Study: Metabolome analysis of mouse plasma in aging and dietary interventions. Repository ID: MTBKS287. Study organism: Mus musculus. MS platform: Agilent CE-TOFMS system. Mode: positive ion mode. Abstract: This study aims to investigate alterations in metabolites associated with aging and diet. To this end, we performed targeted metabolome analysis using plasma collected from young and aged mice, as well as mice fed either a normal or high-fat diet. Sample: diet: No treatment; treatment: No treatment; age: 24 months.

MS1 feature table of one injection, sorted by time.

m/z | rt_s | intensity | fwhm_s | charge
884.732 | 472 | 2.3e3 | 4 | -
533.021 | 473 | 9.3e3 | 4 | 1
873.065 | 473 | 8.5e3 | 4 | 1
432.010 | 473 | 5.4e3 | 4 | 1
884.398 | 473 | 4.5e3 | 6 | -
601.529 | 473 | 4.4e3 | 4 | 2
929.734 | 473 | 4.0e3 | 4 | -
567.523 | 473 | 3.5e3 | 4 | -
123.015 | 473 | 3.2e3 | 11 | -
737.551 | 473 | 2.4e3 | 3 | 2
457.453 | 474 | 3.7e3 | 4 | -
644.168 | 474 | 1.1e4 | 10 | -
399.394 | 474 | 7.8e3 | 10 | -
108.986 | 476 | 8.3e3 | 21 | -
115.037 | 476 | 4.9e3 | 32 | -
736.867 | 476 | 4.0e3 | 11 | -
872.841 | 476 | 3.1e3 | 11 | -
123.004 | 476 | 2.3e3 | 23 | -
425.311 | 476 | 1.1e4 | 10 | -
355.354 | 476 | 8.3e3 | 9 | -
325.336 | 476 | 7.2e3 | 10 | -
158.109 | 476 | 5.4e3 | 10 | -
66.253 | 476 | 4.3e3 | 5 | -
281.300 | 476 | 3.6e3 | 10 | -
338.335 | 476 | 2.7e3 | 10 | -
66.597 | 476 | 2.5e3 | 5 | -
588.026 | 476 | 2.4e3 | 10 | -
644.012 | 477 | 1.2e4 | 31 | -
443.334 | 477 | 6.1e3 | 221 | -
413.329 | 477 | 4.9e3 | 8 | -
532.898 | 477 | 3.7e3 | 13 | -
66.568 | 477 | 2.9e3 | 7 | -
68.021 | 477 | 2.7e3 | 5 | -
587.887 | 477 | 2.4e3 | 15 | -
608.876 | 478 | 6.1e3 | 18 | -
676.867 | 478 | 3.4e3 | 19 | -
85.030 | 478 | 1.1e4 | 12 | -
369.377 | 478 | 6.7e3 | 10 | -
310.297 | 478 | 5.9e3 | 10 | -
253.260 | 478 | 4.0e3 | 10 | -
